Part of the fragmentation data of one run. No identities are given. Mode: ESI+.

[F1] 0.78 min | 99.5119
{"ions": {"87.0042": 100, "88.0239": 70, "96.0090": 64, "88.0011": 62}}

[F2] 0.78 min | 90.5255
{"ions": {"79.0172": 100, "88.0238": 73, "87.0042": 48, "85.0550": 36, "79.1027": 21, "80.8756": 19}}

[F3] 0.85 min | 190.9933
{"ions": {"167.9778": 100, "168.9788": 44, "166.9788": 33, "156.0532": 25, "149.9647": 25, "121.9700": 23, "162.0051": 22, "169.1087": 20, "148.0977": 19, "178.0693": 17, "179.9633": 17, "88.0736": 16, "126.9677": 16, "119.0491": 15, "190.9906": 15, "101.0587": 15, "136.9465": 15, "105.9760": 15}}

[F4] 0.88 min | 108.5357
{"ions": {"87.0033": 100, "97.0327": 45, "106.0352": 45, "96.0144": 38, "99.0124": 31, "97.9922": 28, "98.9570": 8}}

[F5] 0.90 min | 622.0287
{"ions": {"622.0297": 100, "290.9241": 25, "478.0884": 19, "509.8913": 14, "271.9345": 14, "558.0069": 13, "393.9805": 13, "289.9439": 12, "311.9485": 12, "224.9584": 12, "579.7719": 12, "125.9859": 12, "168.9689": 12, "352.9384": 12, "212.9158": 11, "501.8557": 11, "541.0889": 11, "269.9382": 11}}

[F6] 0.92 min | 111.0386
{"ions": {"87.0014": 100, "100.0339": 95, "97.0316": 92, "99.0122": 88, "96.0067": 72, "88.0212": 58}}

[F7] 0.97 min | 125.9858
{"ions": {"102.9668": 100, "84.9583": 92, "124.0502": 85, "108.9898": 60, "78.9966": 56, "114.0156": 55, "97.0071": 51, "117.0158": 47, "108.0888": 44}}

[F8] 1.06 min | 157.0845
{"ions": {"157.0812": 100, "125.0019": 51, "125.0175": 50, "139.9647": 47, "146.9872": 43, "132.9650": 11}}

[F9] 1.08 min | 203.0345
{"ions": {"162.0052": 100, "178.9995": 76, "163.0005": 67, "180.0185": 66, "187.9860": 57, "132.9856": 55, "176.0142": 55, "88.0439": 54, "159.0682": 54, "142.9702": 53, "191.0075": 52, "178.9731": 49, "160.9923": 46, "186.9598": 43, "130.0829": 40, "143.9943": 40, "203.0339": 39, "116.9791": 34}}

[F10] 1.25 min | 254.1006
{"ions": {"254.1019": 100, "172.0941": 30, "229.9964": 30, "175.1002": 29, "212.9688": 29, "170.9628": 29, "237.1617": 27, "227.9812": 26, "239.1518": 26, "190.9636": 23, "89.0599": 23, "149.9670": 20, "237.2168": 20, "214.0088": 19, "235.1269": 18, "81.0705": 17}}

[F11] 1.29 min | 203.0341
{"ions": {"143.9970": 100, "162.0077": 100, "132.9561": 47, "146.1017": 47, "178.9831": 45, "144.9972": 44, "158.0046": 34, "84.9598": 31, "135.9229": 31, "185.1864": 13}}

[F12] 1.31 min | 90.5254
{"ions": {"79.0162": 100, "88.0221": 91, "90.5237": 28, "88.5215": 25, "89.0206": 6}}

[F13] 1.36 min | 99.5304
{"ions": {"88.0238": 100, "97.0271": 90, "79.0167": 46, "87.0022": 39, "96.0088": 28}}

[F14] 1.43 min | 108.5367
{"ions": {"97.0306": 100, "102.9688": 80, "96.0051": 68, "95.0277": 29, "99.0920": 27, "99.0326": 22}}

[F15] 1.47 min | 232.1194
{"ions": {"172.0959": 100, "196.1331": 77, "179.0182": 66, "130.0830": 46, "88.0459": 45, "97.9887": 44, "145.0018": 43, "149.9403": 41, "143.9968": 40, "173.0986": 31, "193.1845": 24, "174.9643": 16}}

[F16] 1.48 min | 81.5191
{"ions": {"79.0158": 100, "78.0749": 10, "78.9858": 10, "79.3325": 10}}

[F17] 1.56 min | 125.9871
{"ions": {"84.9593": 100, "97.0640": 68, "89.9384": 66, "83.9730": 59, "94.0188": 57, "120.9826": 53, "92.0149": 50, "99.0050": 44, "116.9664": 44, "112.9567": 40, "102.9729": 39, "78.8801": 6}}

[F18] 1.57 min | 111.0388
{"ions": {"96.0090": 100, "97.0282": 97, "99.0100": 66, "109.0351": 63, "88.0048": 60, "87.0030": 53, "88.0234": 52, "107.0268": 46, "100.0124": 43, "99.9349": 39, "106.0336": 38, "101.8922": 34, "87.0376": 20, "98.0792": 15}}

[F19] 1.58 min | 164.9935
{"ions": {"153.9742": 100, "125.0308": 68, "142.9679": 68, "146.0334": 68, "131.9787": 67, "142.9940": 65, "164.9928": 65, "84.9596": 63, "125.9821": 58, "140.9756": 55, "141.9751": 38, "149.0820": 35, "147.9699": 32}}

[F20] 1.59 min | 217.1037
{"ions": {"217.1062": 100, "194.9469": 29, "165.9949": 22, "215.0946": 22, "133.9317": 21, "147.9962": 20, "200.9708": 18, "153.9394": 17, "166.9157": 16, "129.9761": 16, "176.9304": 16, "188.0756": 15, "126.9498": 15, "157.0184": 15, "175.9532": 15, "204.1257": 15, "212.9502": 14, "190.9439": 14}}

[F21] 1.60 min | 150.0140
{"ions": {"150.0150": 100, "127.0192": 65, "126.9973": 58, "113.9686": 57, "122.0188": 54, "119.0309": 44, "89.0597": 43, "133.0886": 43, "132.0059": 28, "81.1061": 17}}

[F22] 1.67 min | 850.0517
{"ions": {"808.0080": 100, "808.9940": 64, "850.0470": 53, "535.2703": 49, "686.7561": 43, "705.8732": 38, "762.8377": 37, "294.9258": 34, "563.9517": 34, "393.7294": 34, "381.9599": 32, "480.0223": 32, "246.9294": 29, "295.9476": 27, "543.9485": 27, "228.9037": 26, "319.9326": 26, "675.4190": 25}}

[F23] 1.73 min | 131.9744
{"ions": {"110.0153": 100, "114.9620": 99, "97.0441": 91, "97.0069": 73, "100.0162": 70, "121.0347": 67, "113.9674": 61, "88.0195": 59, "97.0264": 59, "79.0141": 41, "99.9645": 15}}

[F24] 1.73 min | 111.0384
{"ions": {"97.0243": 100, "79.0140": 77, "88.0211": 74, "86.8852": 56, "99.0128": 54, "90.0096": 50, "87.0015": 45, "100.0329": 44, "96.0048": 37, "99.9862": 31, "105.1200": 31, "89.9719": 25, "98.9333": 17, "99.8669": 14, "108.9645": 7}}

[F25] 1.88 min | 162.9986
{"ions": {"139.9833": 100, "84.9595": 75, "143.9979": 75, "140.0374": 70, "125.9872": 42, "116.9660": 41, "140.9919": 31, "144.9883": 31, "126.9790": 18, "100.9289": 14, "137.9256": 4}}

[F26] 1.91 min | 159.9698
{"ions": {"141.9570": 100, "137.9913": 84, "113.9640": 56, "159.9677": 52, "129.0284": 40, "97.9662": 36, "153.9621": 35, "123.0778": 30, "139.9954": 28, "114.9602": 27, "139.0490": 26, "143.9969": 24, "115.9836": 8}}

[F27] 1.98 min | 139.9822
{"ions": {"139.9838": 100, "116.9669": 41, "98.9559": 18, "82.0249": 15, "119.0439": 14, "80.9425": 14, "121.9706": 13, "79.0160": 13, "111.9781": 13, "126.9589": 12, "98.9850": 12, "121.0173": 12, "113.9645": 9, "120.9561": 8, "111.0669": 7, "117.9207": 5}}

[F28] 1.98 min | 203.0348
{"ions": {"144.0021": 100, "180.0233": 56, "84.9596": 46, "101.9483": 45, "132.9810": 44, "130.9892": 43, "180.0464": 43, "190.1154": 42, "139.9764": 41, "115.9577": 40, "194.9514": 39, "178.9915": 38, "186.0067": 36, "130.0874": 30, "180.9786": 28, "162.0160": 26, "162.0586": 13, "85.0274": 11}}

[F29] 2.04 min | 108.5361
{"ions": {"98.5107": 100, "89.5060": 52, "108.5334": 34, "88.0214": 32, "97.5245": 28, "106.5171": 28, "106.0309": 27, "100.1216": 19, "95.2990": 17, "100.3326": 15, "100.1594": 7}}

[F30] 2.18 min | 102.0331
{"ions": {"88.0232": 100, "79.0162": 52, "97.0257": 31, "83.0460": 16, "88.0026": 13, "84.9575": 12, "85.0822": 12, "85.1097": 9, "97.1321": 5}}

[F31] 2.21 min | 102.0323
{"ions": {"88.0216": 100, "97.0280": 30, "79.0175": 22, "100.0343": 20, "100.0061": 12, "88.1108": 10, "84.9606": 9, "88.0754": 5, "88.0605": 5}}

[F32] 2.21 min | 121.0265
{"ions": {"84.9612": 100, "79.0149": 86, "97.0263": 84, "97.0479": 84, "88.0213": 82, "106.0374": 75, "88.0026": 69, "110.0256": 69, "102.9664": 62, "102.0384": 60, "96.9950": 45, "105.1323": 37}}

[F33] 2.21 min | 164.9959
{"ions": {"141.9755": 100, "151.9991": 64, "125.9882": 47, "116.0067": 45, "136.9743": 45, "143.9915": 42, "105.0691": 39, "124.0832": 38, "84.9575": 30, "140.9822": 30, "105.9596": 29}}

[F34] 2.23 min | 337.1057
{"ions": {"337.1059": 100, "317.9543": 46, "255.0933": 46, "265.9002": 42, "265.1389": 40, "305.8932": 39, "330.8629": 37, "201.0103": 35, "211.9165": 31, "232.9973": 31, "314.9621": 28, "248.8886": 26, "241.0163": 22, "275.1443": 21, "278.0276": 20, "319.0613": 18, "293.0912": 10, "230.2377": 4}}

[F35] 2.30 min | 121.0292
{"ions": {"98.0205": 100, "96.9934": 78, "110.0280": 74, "97.0286": 72, "88.0207": 59, "84.9568": 51}}

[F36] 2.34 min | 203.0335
{"ions": {"143.9966": 100, "180.0163": 80, "130.0869": 77, "101.9469": 47, "163.0059": 46, "144.9927": 45, "101.0585": 44, "139.9793": 43, "84.9556": 40, "87.0427": 39, "179.0147": 39, "161.9213": 38, "97.9862": 32, "203.0300": 32, "182.2077": 28, "178.9828": 27, "171.1363": 23, "197.0159": 23}}

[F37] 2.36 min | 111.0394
{"ions": {"97.0267": 100, "87.0040": 77, "88.0213": 57, "96.0059": 36, "100.0363": 36, "99.0112": 32, "79.0174": 26, "100.0119": 21, "90.0076": 20, "77.9974": 17, "101.0545": 17, "101.0145": 11, "109.0557": 9, "97.0790": 3}}

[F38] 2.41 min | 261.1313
{"ions": {"261.1299": 100, "162.0138": 21, "144.0013": 21, "221.0437": 20, "222.0460": 18, "196.9466": 17, "220.9601": 17, "175.9427": 16, "181.0146": 15, "203.0309": 13, "180.0141": 10, "239.0050": 10, "202.8467": 9, "239.0357": 9, "259.1197": 6, "189.1734": 5, "238.1758": 4, "237.0664": 4}}

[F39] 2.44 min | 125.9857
{"ions": {"84.9590": 100, "85.9593": 57, "109.0996": 50, "114.0195": 42, "117.8406": 5}}

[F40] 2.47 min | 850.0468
{"ions": {"807.9993": 100, "809.0071": 72, "695.9761": 67, "710.2575": 49, "837.0016": 49, "721.3854": 48, "575.9542": 47, "418.1651": 46, "678.9564": 46, "692.8170": 42, "693.9792": 42, "232.9183": 41, "471.9578": 41, "576.9089": 41, "627.2031": 41, "383.1569": 40, "583.8539": 40, "283.1228": 36}}

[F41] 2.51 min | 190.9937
{"ions": {"167.9787": 100, "166.9799": 24, "151.9748": 21, "116.9625": 20, "130.0850": 20, "149.9620": 20, "168.9789": 20, "105.9741": 19, "169.9840": 16, "80.9451": 15, "121.9729": 15, "105.9598": 13, "125.9840": 12, "133.9272": 12, "148.9669": 12, "136.9304": 11, "148.9806": 11, "139.9786": 11}}

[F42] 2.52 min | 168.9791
{"ions": {"139.9786": 100, "132.0060": 57, "163.9852": 55, "146.9581": 54, "113.9644": 51, "150.0116": 51, "152.9765": 51, "97.1009": 45, "168.9771": 45, "128.9469": 44, "141.9746": 43, "149.9617": 40, "154.1566": 40, "151.9779": 39, "144.9620": 35, "126.9476": 32, "145.9595": 27, "131.8416": 5}}

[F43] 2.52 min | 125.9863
{"ions": {"84.9591": 100, "99.0126": 65, "102.0185": 64, "103.0291": 58, "83.0516": 56, "107.0061": 55, "113.0367": 50, "104.0224": 49, "124.0057": 48, "100.0162": 41, "102.9716": 35}}

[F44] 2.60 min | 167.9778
{"ions": {"167.9790": 100, "125.9864": 76, "144.9618": 49, "143.9966": 44, "84.9571": 42, "139.9798": 42, "149.9675": 40, "126.9656": 40, "145.0004": 36, "164.9925": 33, "155.9839": 32, "126.9487": 27, "116.9630": 26, "160.0325": 24, "151.0964": 24, "162.0106": 23, "143.9727": 23, "127.0777": 22}}

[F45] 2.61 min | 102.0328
{"ions": {"97.0266": 100, "88.0198": 98, "79.0181": 95, "100.0322": 71, "102.0346": 58}}

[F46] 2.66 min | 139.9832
{"ions": {"139.9833": 100, "126.0443": 34, "116.9673": 30, "84.9577": 30, "82.0256": 28, "117.9681": 26, "99.9566": 21}}

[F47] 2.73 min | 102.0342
{"ions": {"97.0284": 100, "79.0175": 91, "88.0228": 53, "100.0223": 21, "84.9595": 18, "91.0239": 15, "88.9905": 8, "100.1278": 5, "90.9878": 3}}

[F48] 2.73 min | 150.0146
{"ions": {"102.9728": 100, "116.0006": 65, "131.9308": 65, "99.0029": 58, "90.9082": 54, "146.0270": 54, "131.9742": 47, "132.0016": 43, "126.9546": 39, "96.0109": 18, "95.9350": 16}}

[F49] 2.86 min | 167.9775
{"ions": {"167.9775": 100, "144.9623": 53, "84.9560": 40, "125.9844": 39, "149.9686": 36, "113.0031": 24, "144.9935": 23, "155.0618": 23, "109.1020": 21, "124.0901": 21, "139.9807": 20, "102.9668": 19, "150.0110": 19, "98.9535": 18, "164.0008": 18, "105.9764": 18, "151.0917": 17, "163.0195": 17}}

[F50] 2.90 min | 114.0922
{"ions": {"114.0906": 100, "99.0267": 13}}

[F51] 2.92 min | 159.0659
{"ions": {"159.0682": 100, "97.9685": 61, "131.9674": 51, "100.9512": 48, "147.0331": 48, "90.9784": 44, "116.9749": 34, "99.0425": 32, "137.9796": 32, "156.0326": 31, "154.9975": 23, "97.0248": 11, "98.9753": 9, "132.0542": 4}}

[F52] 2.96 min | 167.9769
{"ions": {"167.9755": 100, "134.9810": 45, "151.9727": 41, "151.0940": 36, "105.9756": 33, "84.9550": 32, "149.9625": 31, "144.9621": 30, "109.1020": 29, "125.9845": 29, "146.0295": 28, "97.9631": 26, "107.0495": 26, "109.0708": 26, "149.9426": 26, "126.0556": 20}}

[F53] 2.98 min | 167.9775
{"ions": {"167.9792": 100, "98.9891": 35, "144.0039": 35, "84.9641": 33, "126.9792": 33, "121.9705": 32, "126.9523": 32, "130.9643": 32, "126.0467": 30, "149.9674": 30, "144.9570": 29, "98.9732": 29, "109.0625": 24, "116.9631": 24, "100.9511": 24, "116.0049": 24, "98.9574": 22, "120.9825": 22}}

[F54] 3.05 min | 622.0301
{"ions": {"622.0367": 100, "421.9637": 36, "540.0059": 34, "368.7638": 28, "476.0046": 27, "433.3275": 26, "287.9491": 26, "412.8327": 26, "494.0891": 26, "224.0745": 23, "399.0971": 23, "329.9637": 23, "331.9567": 22, "562.7013": 22, "482.7662": 22, "349.9633": 21, "532.9546": 21, "482.8841": 20}}

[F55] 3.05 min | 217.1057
{"ions": {"217.1056": 100, "111.0481": 31, "196.1164": 26, "176.9810": 25, "194.9959": 25, "194.9450": 24, "151.9775": 20, "176.9334": 20, "172.9966": 19, "212.9543": 17, "174.9923": 17, "115.9835": 15, "175.0370": 14, "193.9479": 10, "100.9751": 2, "163.8887": 2, "182.9661": 2}}

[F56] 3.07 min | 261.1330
{"ions": {"180.0187": 100, "199.0368": 92, "241.0230": 89, "157.0287": 84, "203.0369": 79, "202.9887": 72, "221.0401": 72, "178.9890": 69, "238.9962": 67, "210.0860": 64, "115.0028": 61, "143.9944": 52, "214.9523": 51, "204.1149": 38, "181.0082": 36, "171.0981": 20, "80.0409": 8, "209.1332": 8}}

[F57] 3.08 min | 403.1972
{"ions": {"185.1162": 100, "186.1234": 46, "315.2205": 39, "326.8940": 39, "377.8022": 29, "315.0581": 27, "159.0658": 27, "272.9299": 27, "134.1207": 26, "367.3336": 26, "296.9027": 25, "357.8841": 25, "315.1428": 25, "246.8576": 23, "247.0763": 22, "296.0845": 21, "363.2146": 21, "314.8464": 20}}

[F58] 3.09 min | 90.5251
{"ions": {"88.0235": 100, "79.0159": 29, "82.8162": 29, "88.4136": 19, "88.7336": 10}}

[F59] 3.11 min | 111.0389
{"ions": {"96.0110": 100, "97.0285": 97, "99.0121": 97, "108.9605": 90, "87.0031": 89, "100.0331": 88, "100.0102": 77, "88.0233": 74, "99.0897": 15}}

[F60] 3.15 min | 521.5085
{"ions": {"247.9354": 100, "496.6713": 62, "404.4914": 56, "509.9899": 54, "417.9569": 54, "460.4823": 54, "507.4989": 53, "182.0601": 52, "459.2288": 46, "519.3262": 46, "210.9678": 41, "232.8936": 40, "460.9303": 39, "442.8927": 38, "506.6728": 37, "176.1006": 34, "313.1715": 33, "508.0073": 33}}

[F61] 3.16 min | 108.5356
{"ions": {"98.5113": 100, "97.5164": 66, "99.2261": 19}}

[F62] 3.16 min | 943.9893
{"ions": {"943.9980": 100, "787.9343": 67, "730.3394": 64, "125.0399": 58, "568.7466": 57, "782.6191": 53, "923.0237": 52, "704.8349": 47, "241.0650": 46, "611.7332": 46, "671.6904": 43, "470.8903": 42, "503.8837": 42, "750.9647": 42, "503.0986": 41, "593.2625": 41, "727.7841": 39, "864.0413": 39}}

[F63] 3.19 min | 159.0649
{"ions": {"159.0625": 100, "152.9909": 68, "110.0088": 62, "97.9691": 60, "142.0488": 52, "124.9659": 51, "148.0419": 51, "85.0271": 47, "123.9655": 36, "99.0401": 35, "157.1851": 26, "98.1064": 15}}

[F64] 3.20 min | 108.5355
{"ions": {"95.0312": 100, "86.0071": 90, "87.0335": 75, "96.0075": 74, "87.0020": 67, "99.0203": 29, "86.0975": 6}}

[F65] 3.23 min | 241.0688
{"ions": {"241.0727": 100, "81.0685": 53, "181.0532": 33, "230.0808": 30, "199.0727": 29, "195.1204": 23, "212.1364": 22, "108.9563": 21, "170.9728": 21, "183.1028": 20, "223.1998": 20, "214.0374": 19, "193.9419": 17, "138.9876": 15, "130.8843": 2, "180.7991": 2, "201.2273": 2, "236.0021": 2}}

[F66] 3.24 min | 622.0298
{"ions": {"622.0240": 100, "375.8598": 26, "393.9100": 26, "566.6069": 25, "480.3697": 24, "517.5299": 24, "267.9465": 22, "533.9313": 22, "266.9320": 21, "330.7832": 21, "172.0925": 21, "457.9651": 21, "618.0005": 21, "608.5474": 20, "289.8833": 20, "531.8798": 20, "558.0122": 20, "247.9325": 19}}

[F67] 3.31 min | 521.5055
{"ions": {"507.4965": 100, "362.0128": 91, "206.9929": 67, "250.9358": 65, "159.0651": 64, "304.1078": 53, "176.0689": 52, "285.1934": 51, "439.1516": 51, "519.0045": 50, "422.9999": 48, "479.9855": 48, "292.8489": 46, "498.5029": 45, "401.8845": 44, "466.1825": 44, "419.9224": 42, "454.2701": 41}}

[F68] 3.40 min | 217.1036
{"ions": {"217.1068": 100, "175.9367": 22, "113.9618": 21, "97.9881": 19, "157.9909": 19, "197.0100": 18, "190.0048": 18, "102.9520": 17, "151.9766": 14, "136.9251": 14, "157.0402": 14, "170.0195": 13, "194.9864": 12, "128.0178": 11, "193.0009": 10, "176.9852": 8, "96.0630": 2, "144.0388": 2}}

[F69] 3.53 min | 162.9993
{"ions": {"121.9718": 100, "162.9960": 65, "139.9815": 57, "151.0695": 52, "146.0822": 51, "140.0027": 48, "157.9968": 47, "139.9482": 44, "141.0677": 44, "128.0510": 43, "122.9806": 43, "160.0603": 43, "84.9596": 41, "98.9870": 41, "138.9878": 37, "140.0611": 34, "122.0542": 16, "141.1078": 10}}

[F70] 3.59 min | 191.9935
{"ions": {"167.9781": 100, "149.9397": 18, "119.0544": 16, "180.9702": 15, "173.0536": 15, "149.9698": 15, "168.9484": 15, "133.9730": 13, "174.0069": 12, "123.9634": 12, "170.9883": 12, "169.9756": 11, "127.0909": 11, "137.9534": 11, "168.9769": 11, "171.9751": 11, "167.9447": 10, "108.9397": 9}}

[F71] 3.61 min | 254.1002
{"ions": {"172.0988": 100, "254.0977": 58, "239.1494": 36, "141.0128": 36, "175.1100": 33, "153.9712": 32, "195.1007": 31, "235.1433": 30, "194.9396": 30, "133.0860": 27, "179.0281": 27, "194.0773": 26, "236.1453": 24, "212.9593": 22, "233.8078": 11, "98.9867": 8, "189.0936": 3, "189.1893": 3}}

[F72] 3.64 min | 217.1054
{"ions": {"217.1073": 100, "191.0126": 27, "186.9784": 26, "209.1385": 25, "185.9359": 22, "87.0466": 20, "127.0349": 17, "194.9430": 17, "177.9553": 16, "177.0097": 15, "176.0165": 13, "151.9772": 12, "115.0942": 7, "187.8930": 7, "207.9297": 2}}

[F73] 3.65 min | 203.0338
{"ions": {"162.0110": 100, "180.0186": 55, "181.9559": 45, "181.0180": 34, "84.9593": 29, "178.9912": 27, "101.9502": 26, "185.1154": 25, "143.9961": 22, "159.0078": 21, "178.9713": 20, "162.9972": 16}}

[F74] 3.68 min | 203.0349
{"ions": {"162.0074": 100, "143.9971": 62, "179.1053": 57, "203.0361": 49, "162.1745": 46, "163.9669": 42, "130.0870": 41, "181.0138": 41, "138.9850": 41, "116.0537": 39, "142.0512": 39, "181.1439": 39, "183.9753": 39, "178.9802": 36, "84.9575": 34, "142.9816": 31, "144.9880": 31, "163.0009": 26}}

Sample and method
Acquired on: maXis
Method: C18 reversed-phase, positive mode, maXis
Run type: blank
Title: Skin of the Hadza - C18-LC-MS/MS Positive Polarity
